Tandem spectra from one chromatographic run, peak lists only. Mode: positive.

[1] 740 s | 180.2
85.5 9
87.2 22
104.7 8
120.8 56
148.2 32
161.6 9
162.7 100
164.9 11
165.7 3
173.2 6

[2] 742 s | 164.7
104.7 12
107.7 6
117.4 32
120.5 8
123.4 14
132.3 100
133.5 21
136.7 20
138.6 3
146.0 12
146.6 29
147.8 29
150.5 94
164.6 92

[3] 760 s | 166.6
78.8 8
104.0 12
104.8 30
109.8 9
119.7 24
121.1 23
122.5 4
133.5 26
134.6 42
139.1 5
148.6 100
151.7 43
152.5 51
166.7 20

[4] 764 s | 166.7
104.6 27
106.7 23
119.7 9
120.8 11
133.6 8
134.5 80
136.5 10
137.3 5
148.7 53
150.5 13
152.5 54
164.9 9
166.7 100

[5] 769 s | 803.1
412.9 100
430.4 11
728.2 9
741.0 9
749.6 2
756.0 5
766.9 6
774.1 3

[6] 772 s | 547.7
176.9 47
396.8 100
410.7 29
434.7 73
452.7 24
464.0 49
467.1 75
486.4 63
505.7 65
529.0 59
530.8 8
532.1 27
544.2 46

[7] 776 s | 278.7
131.9 7
148.8 61
166.6 30
171.6 11
190.5 9
204.5 100
219.3 13
222.3 2
250.7 8
261.6 12
263.6 3
264.5 13
277.0 24
278.6 9

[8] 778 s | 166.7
74.7 13
105.0 16
106.8 19
119.6 16
124.2 23
133.7 27
134.6 48
139.7 5
148.5 100
149.4 11
151.5 15
152.5 75
166.9 32

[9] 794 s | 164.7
102.7 3
104.8 7
107.5 16
132.6 100
133.7 9
138.7 5
147.0 6
149.8 29
150.5 17
164.8 19

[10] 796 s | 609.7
266.7 4
269.0 19
284.6 29
292.6 17
298.8 13
354.7 100
370.9 11
372.1 15
386.6 5
488.7 7
566.8 3
591.9 19
592.5 4

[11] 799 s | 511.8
202.5 19
220.6 41
286.5 68
344.8 63
378.4 23
399.4 20
415.2 49
483.1 55
489.4 12
495.3 88
499.1 20
502.3 100
503.0 18
512.0 49

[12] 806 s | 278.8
126.7 8
148.9 46
166.7 51
174.9 3
197.7 35
204.6 100
221.1 11
231.5 14
232.4 16
246.8 15
260.6 14
264.6 16
276.7 10
278.7 83

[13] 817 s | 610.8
284.6 56
298.1 24
298.8 6
354.8 100
355.7 53
370.8 31
446.6 22
530.7 36
577.4 8
610.9 12

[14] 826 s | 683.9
224.6 8
237.0 8
252.8 4
268.7 9
282.1 3
298.0 5
309.6 6
324.6 3
342.3 24
354.6 19
358.2 63
358.9 4
372.6 13
428.7 100
455.0 3
460.5 15
489.0 12
515.5 22
539.8 4
573.9 8
576.8 11
603.1 4

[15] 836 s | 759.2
266.7 14
267.6 18
280.8 22
281.9 18
283.7 5
298.5 100
299.4 75
341.0 12
344.0 6
355.6 19
358.5 19
359.5 21
386.3 5
415.7 29
428.6 69
429.6 67
502.6 33
503.6 76
507.0 6
588.2 20
598.8 4
641.6 16
659.2 16
662.8 9
670.3 19
730.6 5
744.4 12
759.1 9

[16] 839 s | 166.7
74.5 19
104.7 17
106.8 8
119.8 39
120.9 28
130.8 7
134.5 100
138.7 17
147.6 14
148.7 54
150.5 15
152.6 17
154.7 15
166.7 22

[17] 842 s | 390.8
112.5 4
148.9 100
166.7 46
259.6 4
260.4 17
277.9 6
278.7 59

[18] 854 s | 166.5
104.5 17
108.7 15
112.2 4
119.7 13
120.7 5
124.8 6
132.7 4
133.3 26
134.6 17
148.0 19
148.7 100
150.0 11
151.1 24
152.4 42
158.6 6
166.8 18

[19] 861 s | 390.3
148.8 100
166.6 38
182.2 6
214.8 6
254.9 11
260.6 20
278.0 30
278.8 53
289.7 8
294.4 14
330.5 17
358.4 5
362.7 4
373.2 5
374.7 5
376.8 16
387.1 13
389.9 16

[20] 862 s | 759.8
264.8 20
280.7 17
297.3 57
298.3 91
299.4 45
300.5 53
313.4 14
342.1 14
345.0 19
355.8 25
360.1 16
360.7 25
371.6 16
415.7 28
428.3 35
429.7 60
430.5 28
502.8 87
503.7 100
504.6 19
526.1 17
713.7 26
733.0 28
736.7 56
741.3 36
742.1 55
745.4 23
760.0 19

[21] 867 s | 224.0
206.9 39
207.9 3
223.9 100

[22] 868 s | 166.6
84.4 27
119.7 90
120.6 56
133.7 21
134.6 100
138.6 16
148.0 38
148.9 71
149.8 25
151.7 17
152.6 95
166.7 45

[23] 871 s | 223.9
206.9 69
223.8 100

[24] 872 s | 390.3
119.9 13
121.0 4
148.9 100
158.8 16
166.5 32
256.5 11
259.7 7
260.6 4
269.7 12
278.8 91
279.8 3
339.6 3
345.7 7
354.6 21
357.7 7
366.3 5
371.8 22
373.0 9
373.7 9
380.4 11
382.7 9
390.1 19

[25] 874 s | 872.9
489.0 27
514.7 81
781.1 11
782.2 28
791.1 10
809.5 45
810.3 14
812.7 29
816.2 77
827.6 57
838.0 12
853.5 39
856.7 100
857.4 52
873.1 4

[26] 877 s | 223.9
206.3 2
206.9 59
223.8 100

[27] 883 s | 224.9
206.0 2
206.9 38
207.9 9
224.8 100

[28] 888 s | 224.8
206.9 68
207.9 3
224.8 100

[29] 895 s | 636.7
457.2 19
498.0 24
523.9 28
524.9 57
559.0 100
608.1 6
616.5 11
618.8 52
634.9 18

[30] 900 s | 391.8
112.4 3
148.9 82
166.7 36
259.5 3
260.4 36
278.6 100
279.6 2
376.3 2

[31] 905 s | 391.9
112.5 4
148.9 100
149.7 4
166.6 53
180.7 3
259.7 5
260.4 33
278.6 97
279.6 4

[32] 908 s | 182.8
126.6 12
153.7 2
154.7 100
164.7 2
182.7 13

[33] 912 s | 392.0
112.5 3
148.9 100
149.9 2
162.9 2
166.6 40
167.7 3
180.6 3
258.3 2
259.5 9
260.4 33
261.6 3
277.7 2
278.6 82
279.7 4

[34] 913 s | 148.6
115.6 4
116.5 100
120.4 3
129.8 7
130.6 3
134.3 24
148.9 24

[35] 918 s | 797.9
410.6 25
553.1 25
591.2 9
595.7 55
685.2 8
691.1 8
698.1 30
730.6 13
735.2 13
743.9 4
752.1 14
761.0 22
769.9 44
778.4 8
798.2 100

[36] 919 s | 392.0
112.5 6
148.9 100
150.0 4
162.8 4
166.6 44
167.7 2
180.7 2
259.0 3
260.5 38
261.6 2
278.6 93
279.6 6

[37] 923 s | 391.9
112.6 7
148.9 91
149.9 5
166.7 49
167.7 2
180.2 3
259.6 10
260.4 41
261.4 2
278.6 100
279.6 4

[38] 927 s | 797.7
559.6 45
697.8 34
698.4 22
726.2 17
737.8 49
751.1 24
759.1 34
767.6 100
797.8 94

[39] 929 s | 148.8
84.8 4
102.7 4
115.7 4
116.5 100
130.2 4
133.6 8
134.5 31
148.9 47

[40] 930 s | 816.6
413.2 20
430.1 16
448.6 4
473.3 61
477.7 11
526.7 23
592.0 24
684.8 41
695.1 61
726.6 12
769.6 27
770.3 12
776.3 14
781.1 71
784.6 9
797.9 100

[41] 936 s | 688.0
354.9 43
405.3 23
412.9 31
445.2 41
463.7 8
472.1 16
476.7 39
490.1 22
544.1 23
607.3 9
641.2 24
655.0 11
664.7 18
666.4 59
669.7 32
679.3 19
688.1 100

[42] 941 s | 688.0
319.0 21
329.8 12
358.0 9
412.9 100
497.6 76
519.4 47
556.7 10
560.9 57
572.0 4
576.0 17
660.1 31
687.9 65

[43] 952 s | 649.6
352.0 14
352.9 31
460.3 12
512.2 23
519.8 9
550.7 9
610.9 13
627.0 24
649.4 100

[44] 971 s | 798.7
410.6 11
412.7 1
462.2 6
650.1 14
669.1 25
673.6 10
696.6 5
743.1 10
747.9 14
767.0 3
798.4 100

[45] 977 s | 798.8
340.8 24
353.8 8
546.2 45
644.0 2
666.9 8
683.5 96
717.3 6
747.7 19
756.3 4
767.4 7
768.1 10
789.3 13
798.5 100

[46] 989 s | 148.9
116.5 100
124.6 3
129.9 6
134.3 39
148.9 57

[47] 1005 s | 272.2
253.8 1
272.1 100

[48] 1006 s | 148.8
102.6 12
114.8 3
115.9 7
116.5 100
129.0 3
129.8 5
130.6 8
134.4 32
148.8 28

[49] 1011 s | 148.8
73.0 6
83.6 2
102.5 2
115.8 10
116.6 100
134.4 19
148.8 34

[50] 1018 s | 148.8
115.2 4
116.5 100
129.8 3
133.5 4
134.5 26
149.0 24

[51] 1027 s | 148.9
72.8 5
113.8 2
116.5 100
120.7 2
130.7 3
134.5 21
146.2 3
148.8 46

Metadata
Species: Pseudomonas aeruginosa
MS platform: LCQ Advantage
Sample: treatment: taurolithocholic acid (TLCA); strain: PA14
Project: Biofilm inhibitor taurolithocholic acid alters colony morphology, specialized metabolism, and virulence of Pseudomonas aeruginosa
